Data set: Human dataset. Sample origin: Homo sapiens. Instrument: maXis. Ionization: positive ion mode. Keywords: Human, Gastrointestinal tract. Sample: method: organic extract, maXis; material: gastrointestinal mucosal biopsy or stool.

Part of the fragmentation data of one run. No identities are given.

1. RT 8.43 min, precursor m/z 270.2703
msms = [(270.270, 999), (265.238, 70), (215.131, 40), (176.978, 45), (175.102, 41), (166.977, 49), (161.915, 40), (159.961, 42), (154.001, 48), (147.070, 80), (144.146, 41), (137.129, 42), (130.121, 49), (129.072, 42), (127.967, 41), (123.112, 51), (116.103, 43), (109.094, 41), (104.942, 40), (102.088, 142), (95.081, 43), (90.963, 43)]

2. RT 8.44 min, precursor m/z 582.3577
msms = [(477.317, 48), (411.352, 55), (410.349, 173), (399.359, 47), (398.357, 358), (397.355, 999), (323.322, 41), (173.015, 191), (155.005, 150), (106.045, 41), (98.980, 76)]

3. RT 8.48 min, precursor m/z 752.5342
msms = [(613.537, 105), (612.519, 70), (611.519, 80), (577.494, 73), (551.486, 65), (393.282, 79), (392.281, 260), (389.295, 113), (362.263, 242), (361.262, 999), (312.314, 66), (307.292, 122), (294.306, 101), (269.217, 106), (215.172, 62), (203.171, 153), (184.066, 632), (146.974, 62), (145.097, 74), (121.096, 158), (109.098, 124), (105.067, 102)]

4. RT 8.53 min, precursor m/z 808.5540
msms = [(808.552, 471), (751.489, 37), (750.485, 153), (749.482, 334), (627.507, 42), (626.497, 182), (625.494, 403), (604.514, 73), (603.512, 199), (467.236, 41), (265.241, 33), (185.069, 49), (184.066, 999), (146.976, 568)]

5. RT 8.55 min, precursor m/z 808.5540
msms = [(808.554, 246), (751.490, 35), (750.482, 77), (749.481, 177), (626.496, 109), (625.495, 231), (604.517, 45), (603.514, 98), (265.238, 31), (185.068, 54), (184.066, 999), (146.976, 457)]

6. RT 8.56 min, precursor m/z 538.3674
msms = [(399.356, 94), (398.354, 361), (397.352, 999), (367.367, 50), (366.359, 146), (216.054, 48), (198.043, 58), (173.015, 39), (123.110, 40)]

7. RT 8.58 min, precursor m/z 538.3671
msms = [(399.358, 59), (398.355, 309), (397.353, 999), (367.361, 44), (366.359, 131), (216.055, 37), (155.005, 47), (98.980, 30)]

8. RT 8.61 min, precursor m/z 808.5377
msms = [(808.536, 714), (751.475, 63), (750.470, 217), (749.466, 504), (627.487, 61), (626.483, 222), (625.482, 609), (605.509, 30), (604.502, 99), (603.500, 232), (467.227, 38), (185.065, 41), (184.063, 999), (146.973, 939)]

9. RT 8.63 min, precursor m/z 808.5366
msms = [(808.535, 508), (751.474, 57), (750.469, 170), (749.466, 395), (627.487, 51), (626.484, 188), (625.480, 474), (604.503, 96), (603.500, 226), (184.062, 835), (146.973, 999)]

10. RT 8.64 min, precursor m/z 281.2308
msms = [(245.211, 367), (175.137, 365), (167.132, 231), (165.116, 240), (163.136, 185), (161.121, 428), (151.102, 182), (149.123, 379), (149.014, 368), (147.107, 666), (137.088, 197), (135.108, 498), (133.093, 999), (123.110, 288), (121.093, 453), (119.078, 564), (109.094, 680), (107.079, 498), (105.064, 497), (95.079, 545), (93.064, 195), (91.049, 296)]

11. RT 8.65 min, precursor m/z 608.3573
msms = [(503.319, 70), (436.353, 188), (425.367, 97), (424.362, 333), (423.358, 999), (390.345, 64), (349.323, 121), (306.231, 59), (305.233, 71), (260.036, 106), (207.123, 48), (184.061, 111), (177.154, 43), (173.010, 220), (161.081, 47), (157.089, 42), (155.001, 192), (131.077, 54), (124.993, 54), (109.094, 76), (106.042, 75), (98.978, 77)]

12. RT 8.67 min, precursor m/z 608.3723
msms = [(506.339, 61), (437.368, 76), (436.367, 141), (425.372, 117), (424.372, 322), (423.369, 999), (350.338, 83), (349.335, 194), (337.157, 95), (327.212, 85), (325.200, 65), (260.044, 75), (184.068, 205), (173.014, 192), (155.004, 468), (149.125, 70), (121.094, 85), (111.113, 89), (109.099, 80), (106.046, 150), (98.983, 64), (97.098, 57)]

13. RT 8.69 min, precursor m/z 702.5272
msms = [(563.528, 105), (561.515, 74), (506.343, 70), (504.335, 73), (438.291, 59), (364.251, 126), (340.284, 248), (339.280, 889), (314.267, 73), (313.267, 339), (309.291, 60), (305.271, 63), (282.269, 83), (279.264, 271), (266.279, 61), (265.247, 65), (264.258, 73), (184.068, 999), (163.143, 70), (149.128, 63), (121.099, 74), (95.082, 63)]

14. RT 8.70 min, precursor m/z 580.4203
msms = [(580.417, 301), (563.412, 33), (562.408, 108), (477.326, 30), (398.366, 79), (397.357, 263), (395.346, 39), (258.105, 37), (186.073, 42), (185.070, 84), (184.068, 999), (157.049, 37), (138.055, 43), (104.104, 171), (97.099, 32)]

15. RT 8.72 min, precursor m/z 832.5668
msms = [(832.566, 123), (814.554, 35), (773.501, 38), (650.507, 35), (649.506, 45), (185.072, 108), (184.071, 999), (146.978, 53), (124.997, 34)]

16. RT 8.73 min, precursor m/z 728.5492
msms = [(591.518, 130), (589.545, 65), (587.527, 77), (392.286, 132), (390.268, 155), (341.297, 63), (340.284, 311), (339.284, 999), (338.273, 171), (337.268, 284), (310.305, 67), (307.293, 85), (305.282, 87), (292.294, 77), (265.249, 146), (184.070, 433), (161.130, 65), (149.130, 80), (137.060, 58), (135.113, 129), (122.109, 62), (121.098, 89)]

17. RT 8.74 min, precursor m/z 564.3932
msms = [(547.383, 52), (525.230, 58), (506.347, 40), (424.378, 304), (423.376, 999), (405.368, 41), (399.062, 42), (394.368, 42), (393.383, 160), (392.382, 192), (349.342, 124), (339.210, 42), (319.190, 87), (216.059, 145), (184.071, 62), (175.142, 45), (173.016, 55), (155.008, 124), (149.126, 46), (135.114, 43), (97.099, 47), (95.083, 132)]

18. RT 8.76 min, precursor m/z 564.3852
msms = [(506.338, 39), (425.378, 65), (424.373, 242), (423.370, 999), (405.363, 47), (393.381, 38), (392.376, 156), (349.337, 55), (339.208, 72), (335.316, 37), (280.261, 34), (237.213, 38), (237.005, 36), (216.059, 81), (184.068, 35), (183.046, 34), (173.014, 65), (163.144, 36), (155.003, 90), (149.125, 44), (121.098, 39), (109.098, 55)]

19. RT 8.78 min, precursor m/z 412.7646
msms = [(365.220, 224), (359.237, 202), (355.194, 160), (341.223, 164), (339.211, 786), (338.202, 381), (337.196, 999), (321.200, 317), (320.190, 175), (319.282, 153), (319.184, 649), (275.064, 151), (257.135, 155), (241.093, 157), (220.025, 151), (186.049, 160), (184.070, 162), (180.946, 173), (166.062, 244), (163.010, 261), (162.936, 208), (124.995, 625)]

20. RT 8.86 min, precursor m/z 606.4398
msms = [(606.443, 216), (588.433, 60), (523.223, 40), (424.382, 45), (423.374, 90), (185.071, 97), (184.070, 999), (181.013, 30), (166.057, 39), (155.008, 61), (109.112, 44), (104.105, 176)]

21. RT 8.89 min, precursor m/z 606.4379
msms = [(606.437, 311), (603.439, 37), (573.320, 39), (523.220, 106), (508.191, 72), (504.343, 39), (478.317, 43), (435.806, 38), (425.394, 73), (424.374, 52), (423.373, 188), (378.091, 44), (308.673, 44), (258.037, 38), (186.979, 37), (185.075, 82), (184.070, 999), (179.177, 40), (173.015, 47), (125.018, 40), (124.993, 94), (104.104, 227)]

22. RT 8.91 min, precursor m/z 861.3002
msms = [(858.555, 34), (679.463, 38), (624.363, 48), (606.529, 34), (605.525, 108), (604.515, 52), (603.506, 72), (577.498, 38), (366.123, 33), (350.129, 45), (341.292, 36), (294.007, 45), (267.255, 43), (265.983, 79), (265.241, 32), (247.228, 37), (204.078, 181), (186.068, 68), (185.070, 71), (184.066, 999), (168.057, 45), (124.995, 38)]

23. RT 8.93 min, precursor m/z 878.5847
msms = [(860.573, 89), (786.573, 47), (661.423, 55), (646.387, 56), (537.477, 78), (536.483, 88), (518.476, 120), (374.197, 44), (341.312, 45), (341.284, 50), (313.262, 47), (305.969, 71), (265.261, 75), (265.251, 46), (264.259, 230), (222.079, 54), (204.078, 136), (186.071, 47), (185.071, 95), (184.113, 45), (184.065, 999), (146.976, 69)]

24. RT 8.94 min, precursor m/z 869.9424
msms = [(698.528, 44), (537.482, 74), (536.482, 190), (520.485, 42), (519.473, 66), (518.471, 156), (366.125, 186), (350.129, 76), (282.266, 70), (272.246, 41), (265.261, 62), (264.258, 273), (252.258, 53), (205.081, 98), (204.078, 999), (187.069, 45), (186.068, 272), (184.065, 271), (168.058, 131), (144.059, 92), (138.048, 163), (126.048, 154)]

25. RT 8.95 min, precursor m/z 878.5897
msms = [(822.456, 60), (708.415, 56), (594.364, 84), (556.512, 53), (537.485, 63), (536.484, 206), (518.474, 89), (508.386, 58), (343.061, 55), (341.294, 57), (282.268, 108), (280.250, 53), (265.262, 134), (264.260, 251), (204.079, 133), (185.071, 116), (184.066, 999), (168.063, 58), (146.974, 51), (138.050, 83), (126.048, 60), (95.082, 78)]

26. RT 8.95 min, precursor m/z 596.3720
msms = [(594.338, 43), (478.309, 47), (464.401, 45), (425.374, 62), (424.357, 188), (413.372, 56), (412.439, 54), (412.371, 210), (411.368, 999), (355.342, 57), (265.261, 49), (260.046, 68), (235.242, 47), (204.114, 46), (199.978, 46), (186.062, 46), (184.065, 108), (173.013, 125), (155.003, 118), (144.064, 70), (123.081, 51), (98.981, 45)]

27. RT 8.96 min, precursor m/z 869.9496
msms = [(537.489, 55), (536.483, 159), (520.489, 35), (519.474, 54), (518.475, 139), (512.176, 47), (366.128, 116), (350.132, 82), (282.268, 45), (265.262, 85), (264.260, 282), (252.258, 61), (206.081, 45), (205.083, 130), (204.079, 999), (187.074, 39), (186.069, 289), (184.067, 203), (168.059, 173), (144.060, 82), (138.049, 129), (126.050, 141)]

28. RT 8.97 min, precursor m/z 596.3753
msms = [(424.366, 139), (413.376, 52), (412.424, 57), (412.372, 375), (411.371, 999), (401.021, 46), (341.996, 45), (321.200, 67), (264.263, 54), (260.067, 44), (252.269, 44), (235.231, 46), (194.962, 54), (184.065, 182), (180.135, 52), (173.015, 104), (155.007, 190), (138.050, 73), (125.001, 48), (108.038, 50), (106.054, 46), (98.979, 83)]

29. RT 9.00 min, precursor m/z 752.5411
msms = [(749.578, 84), (613.544, 115), (612.524, 101), (611.521, 117), (578.509, 108), (577.501, 104), (569.403, 84), (393.287, 143), (392.284, 293), (362.267, 379), (361.265, 809), (307.289, 142), (294.305, 160), (203.174, 186), (201.156, 94), (186.070, 80), (185.069, 168), (184.068, 999), (175.146, 111), (146.976, 77), (105.067, 100), (91.051, 78)]

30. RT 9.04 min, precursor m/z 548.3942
msms = [(548.395, 283), (531.387, 51), (530.383, 146), (506.353, 34), (475.344, 35), (474.356, 121), (395.401, 123), (394.394, 348), (378.396, 73), (377.390, 403), (376.453, 49), (376.385, 999), (339.215, 47), (294.308, 43), (284.338, 31), (264.263, 33), (155.006, 99), (142.022, 40), (98.982, 57)]

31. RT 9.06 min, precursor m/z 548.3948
msms = [(548.393, 234), (530.385, 111), (474.358, 116), (411.364, 33), (395.398, 100), (394.395, 374), (377.387, 270), (376.385, 999), (264.260, 35), (198.049, 33), (184.070, 51), (155.006, 102), (142.024, 50)]

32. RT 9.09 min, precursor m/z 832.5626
msms = [(832.562, 110), (830.533, 51), (776.579, 34), (775.432, 30), (774.496, 52), (773.491, 102), (773.417, 33), (651.447, 32), (650.505, 80), (649.501, 144), (649.428, 33), (185.072, 74), (184.069, 999), (146.978, 138)]

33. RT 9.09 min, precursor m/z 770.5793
msms = [(770.589, 106), (711.478, 51), (630.539, 96), (629.534, 174), (536.492, 111), (520.498, 56), (518.483, 70), (506.482, 81), (366.129, 62), (264.263, 333), (252.262, 143), (205.086, 89), (204.082, 402), (186.072, 101), (185.070, 80), (184.069, 999), (168.062, 179), (146.978, 111), (144.062, 70), (138.052, 211), (126.053, 64), (109.097, 50)]

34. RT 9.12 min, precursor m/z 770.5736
msms = [(770.570, 59), (630.536, 83), (629.535, 173), (537.494, 66), (536.490, 234), (520.492, 87), (519.483, 110), (518.481, 138), (506.480, 90), (366.133, 62), (282.274, 82), (272.251, 68), (265.266, 139), (264.262, 463), (252.264, 117), (204.082, 555), (186.071, 132), (184.069, 999), (168.061, 185), (144.063, 74), (138.052, 254), (126.051, 84)]

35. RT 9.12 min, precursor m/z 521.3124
msms = [(521.310, 999), (519.349, 138), (518.417, 182), (476.240, 118), (475.258, 114), (395.347, 116), (392.298, 118), (368.387, 423), (353.067, 108), (351.368, 163), (350.367, 504), (347.157, 140), (323.261, 142), (235.123, 123), (184.069, 741), (163.120, 108), (141.984, 119), (140.065, 129), (105.067, 129), (104.104, 222), (103.074, 121), (98.978, 119)]

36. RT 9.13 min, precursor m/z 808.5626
msms = [(808.562, 316), (750.494, 107), (749.489, 238), (626.505, 140), (625.499, 308), (604.524, 58), (603.517, 140), (185.073, 37), (184.068, 999), (146.978, 483)]

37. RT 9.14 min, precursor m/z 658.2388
msms = [(656.412, 80), (580.651, 68), (524.982, 65), (479.329, 76), (478.323, 95), (397.214, 75), (321.204, 85), (311.194, 67), (264.260, 148), (258.161, 90), (256.118, 65), (235.985, 63), (204.081, 999), (186.071, 251), (184.068, 93), (168.060, 334), (147.062, 63), (139.056, 128), (138.050, 407), (119.082, 68), (91.057, 81), (66.954, 73)]

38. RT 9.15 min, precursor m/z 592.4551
msms = [(592.452, 770), (590.435, 255), (547.895, 109), (451.372, 179), (413.207, 96), (343.184, 131), (335.150, 93), (332.227, 98), (295.171, 109), (208.978, 120), (185.068, 151), (184.186, 95), (184.067, 828), (181.065, 98), (174.224, 103), (173.111, 117), (166.058, 180), (150.061, 90), (127.061, 131), (124.994, 101), (104.104, 999), (63.052, 101)]

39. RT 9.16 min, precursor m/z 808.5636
msms = [(808.564, 424), (751.497, 38), (750.496, 93), (749.490, 292), (626.504, 168), (625.502, 331), (604.522, 77), (603.519, 145), (185.072, 35), (184.068, 999), (146.978, 616)]

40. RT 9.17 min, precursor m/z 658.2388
msms = [(655.449, 82), (504.345, 140), (396.213, 75), (392.274, 77), (349.148, 82), (335.117, 81), (319.852, 79), (309.297, 73), (274.084, 78), (204.081, 999), (197.036, 94), (193.116, 73), (186.073, 183), (184.066, 110), (168.061, 434), (145.046, 111), (144.062, 120), (140.056, 72), (138.051, 354), (126.051, 164), (112.044, 75), (88.979, 71)]

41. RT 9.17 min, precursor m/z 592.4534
msms = [(592.458, 585), (590.436, 143), (504.332, 125), (451.368, 189), (411.376, 139), (303.109, 163), (293.306, 108), (264.266, 205), (235.003, 111), (204.094, 134), (185.072, 196), (184.176, 112), (184.068, 999), (181.049, 114), (170.997, 152), (166.060, 187), (165.091, 114), (124.995, 142), (123.120, 109), (107.082, 119), (104.104, 826), (97.101, 139)]

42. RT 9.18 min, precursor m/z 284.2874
msms = [(284.288, 999), (251.119, 47), (238.877, 63), (220.862, 64), (214.841, 50), (203.172, 48), (201.182, 50), (200.196, 125), (196.964, 52), (182.947, 48), (168.093, 58), (157.095, 52), (149.145, 50), (144.138, 50), (139.107, 54), (135.114, 58), (134.095, 54), (130.116, 50), (116.105, 55), (107.085, 93), (105.071, 54), (102.088, 80)]

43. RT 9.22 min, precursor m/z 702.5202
msms = [(563.518, 254), (561.511, 175), (462.288, 92), (365.255, 112), (364.247, 290), (341.286, 85), (340.280, 409), (339.278, 999), (313.264, 363), (311.248, 85), (308.285, 102), (279.263, 184), (267.281, 81), (266.273, 159), (265.243, 86), (264.259, 171), (247.233, 97), (185.071, 116), (184.067, 711), (121.092, 87), (109.100, 100), (97.063, 87)]

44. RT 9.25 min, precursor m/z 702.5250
msms = [(564.526, 133), (563.526, 253), (561.509, 86), (462.291, 57), (393.077, 79), (390.268, 82), (365.249, 57), (364.251, 236), (341.285, 78), (340.284, 154), (339.280, 999), (314.267, 98), (313.264, 272), (308.288, 53), (279.262, 65), (266.277, 65), (265.241, 90), (257.239, 48), (239.230, 56), (184.069, 464), (123.115, 47), (121.103, 71)]

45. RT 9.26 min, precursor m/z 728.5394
msms = [(587.524, 99), (392.287, 77), (391.267, 77), (390.266, 150), (340.282, 138), (339.279, 999), (337.263, 329), (308.293, 79), (307.294, 99), (293.296, 55), (292.296, 59), (264.258, 64), (184.068, 298), (149.128, 62), (137.130, 50), (135.112, 51), (125.128, 76), (125.093, 70), (121.097, 93), (120.961, 57), (109.100, 55), (107.086, 76)]

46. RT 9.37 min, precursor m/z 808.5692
msms = [(808.568, 437), (751.499, 59), (750.497, 201), (749.495, 440), (627.512, 82), (627.448, 43), (626.508, 261), (625.505, 592), (604.526, 111), (603.523, 300), (465.228, 42), (184.070, 576), (146.979, 999)]

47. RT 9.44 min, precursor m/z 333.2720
msms = [(333.273, 484), (250.184, 278), (235.163, 359), (205.190, 337), (189.159, 364), (177.158, 293), (175.142, 292), (171.111, 356), (159.115, 223), (149.131, 303), (149.092, 257), (147.114, 449), (145.099, 269), (143.085, 216), (135.114, 999), (133.098, 360), (122.103, 221), (121.099, 927), (107.082, 496), (105.067, 395), (93.069, 289), (91.054, 232)]

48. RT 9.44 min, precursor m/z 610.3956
msms = [(506.358, 75), (505.352, 61), (439.389, 94), (438.390, 156), (427.397, 67), (426.448, 43), (426.393, 311), (425.390, 999), (369.162, 38), (260.049, 71), (242.040, 46), (207.216, 33), (186.014, 38), (184.071, 85), (173.017, 93), (167.998, 50), (156.009, 38), (155.006, 214), (109.098, 57), (106.044, 65), (104.108, 34), (98.982, 72)]

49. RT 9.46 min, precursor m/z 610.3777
msms = [(506.349, 50), (505.340, 105), (439.371, 46), (438.371, 88), (427.382, 84), (426.382, 293), (425.378, 999), (351.347, 50), (333.334, 31), (260.047, 54), (184.063, 46), (173.011, 100), (155.003, 110), (109.095, 31), (106.045, 49), (98.978, 59)]

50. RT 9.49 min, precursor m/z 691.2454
msms = [(691.242, 226), (503.446, 50), (488.177, 51), (427.254, 48), (409.207, 51), (366.290, 48), (313.248, 70), (299.231, 52), (283.071, 46), (279.139, 61), (266.191, 52), (237.091, 48), (204.072, 46), (187.092, 51), (185.056, 82), (184.054, 999), (181.146, 46), (146.091, 74), (140.048, 50), (133.103, 62), (124.989, 81), (93.060, 54)]

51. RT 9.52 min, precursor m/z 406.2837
msms = [(406.282, 103), (360.281, 385), (324.145, 143), (267.048, 89), (264.238, 348), (230.064, 116), (212.061, 97), (208.987, 89), (186.058, 90), (185.969, 92), (185.057, 141), (184.992, 169), (184.052, 999), (177.990, 135), (174.969, 157), (172.989, 166), (168.022, 106), (167.022, 96), (156.960, 110), (140.965, 93), (124.985, 154), (93.061, 90)]

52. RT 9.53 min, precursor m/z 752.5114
msms = [(613.518, 82), (612.511, 47), (611.500, 78), (578.489, 78), (577.483, 91), (392.267, 164), (362.253, 189), (361.251, 486), (330.259, 40), (307.278, 92), (295.305, 42), (294.298, 158), (269.207, 51), (204.169, 38), (203.165, 120), (185.066, 100), (184.062, 999), (135.110, 49), (133.093, 45), (131.074, 42), (107.078, 50), (95.077, 51)]

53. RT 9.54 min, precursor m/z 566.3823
msms = [(506.331, 77), (478.303, 79), (462.373, 55), (426.374, 266), (425.373, 999), (397.358, 57), (394.377, 232), (335.236, 53), (333.118, 57), (295.177, 55), (275.118, 57), (257.089, 61), (208.994, 55), (198.039, 89), (188.085, 56), (184.109, 62), (184.061, 114), (173.118, 64), (137.121, 101), (124.993, 56), (104.101, 59), (78.898, 65)]

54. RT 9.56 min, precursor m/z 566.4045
msms = [(504.402, 49), (449.931, 41), (429.075, 42), (427.396, 68), (426.393, 380), (425.389, 999), (424.931, 42), (395.392, 53), (394.397, 228), (351.339, 44), (343.158, 46), (309.161, 39), (251.299, 45), (250.097, 38), (230.974, 50), (216.060, 76), (184.065, 63), (172.989, 41), (155.005, 103), (104.105, 41), (98.979, 38), (96.091, 41)]

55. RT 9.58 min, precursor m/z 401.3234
msms = [(401.323, 999), (383.313, 358), (365.305, 158), (341.266, 86), (303.252, 91), (247.229, 100), (211.138, 95), (201.117, 124), (175.103, 321), (173.123, 89), (171.107, 103), (161.088, 120), (159.109, 273), (157.093, 227), (149.126, 93), (145.094, 223), (143.078, 127), (135.110, 174), (123.112, 132), (109.096, 150), (105.062, 99), (95.080, 142)]

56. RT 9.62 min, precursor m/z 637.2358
msms = [(637.235, 355), (583.187, 59), (582.183, 376), (581.179, 999), (527.133, 38), (526.127, 137), (525.124, 401), (469.066, 88), (451.357, 32), (394.046, 64), (393.044, 409), (337.991, 42), (336.986, 287), (295.076, 61), (239.021, 67), (184.052, 45), (162.996, 51), (147.100, 77)]

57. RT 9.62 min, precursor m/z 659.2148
msms = [(659.216, 999), (640.248, 34), (628.455, 30), (583.186, 54), (581.241, 32), (581.179, 34), (575.009, 29), (558.372, 28), (527.142, 54), (395.049, 30), (371.183, 28), (265.135, 35), (264.211, 30), (236.137, 29), (234.938, 32), (202.996, 28), (187.061, 71), (184.055, 83), (171.084, 30), (168.048, 96), (156.974, 30), (150.132, 30)]

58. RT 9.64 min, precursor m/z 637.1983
msms = [(637.197, 310), (583.150, 67), (582.148, 296), (581.145, 999), (526.094, 99), (525.091, 405), (469.037, 72), (394.023, 63), (393.020, 385), (337.970, 38), (336.967, 365), (295.059, 38), (239.006, 62), (147.092, 104)]

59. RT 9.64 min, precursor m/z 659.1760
msms = [(659.175, 999), (640.203, 12), (639.203, 20), (638.205, 14), (637.203, 8), (584.158, 9), (583.145, 30), (582.151, 21), (581.144, 10), (527.098, 19), (526.094, 14), (394.020, 8), (393.015, 9), (391.098, 14), (337.971, 7), (336.965, 8), (209.935, 9), (185.043, 7), (184.041, 10), (161.130, 8), (139.032, 8), (138.031, 10)]

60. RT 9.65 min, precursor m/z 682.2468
msms = [(640.206, 58), (639.203, 291), (638.199, 611), (637.198, 218), (584.154, 60), (583.149, 325), (582.146, 999), (581.142, 470), (527.099, 99), (526.093, 261), (525.090, 161), (471.039, 51), (470.044, 62), (395.017, 43), (394.021, 186), (393.018, 163), (337.971, 98), (336.968, 102), (295.058, 46), (265.216, 47), (184.041, 66), (147.092, 43)]

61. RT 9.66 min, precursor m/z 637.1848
msms = [(637.182, 307), (583.135, 57), (582.133, 318), (581.131, 999), (526.081, 114), (525.079, 400), (469.026, 81), (394.013, 57), (393.011, 461), (337.961, 59), (336.959, 372), (239.000, 55), (147.088, 98)]

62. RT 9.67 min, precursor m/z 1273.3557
msms = [(639.186, 79), (638.184, 380), (637.181, 999), (582.133, 118), (581.129, 374), (525.078, 45)]

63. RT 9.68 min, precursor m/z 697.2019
msms = [(660.161, 220), (659.159, 999), (639.184, 35), (638.184, 114), (637.181, 307), (583.133, 34), (582.130, 121), (581.129, 423), (526.083, 43), (525.076, 114), (393.009, 72), (336.957, 71), (184.038, 39), (147.087, 32)]
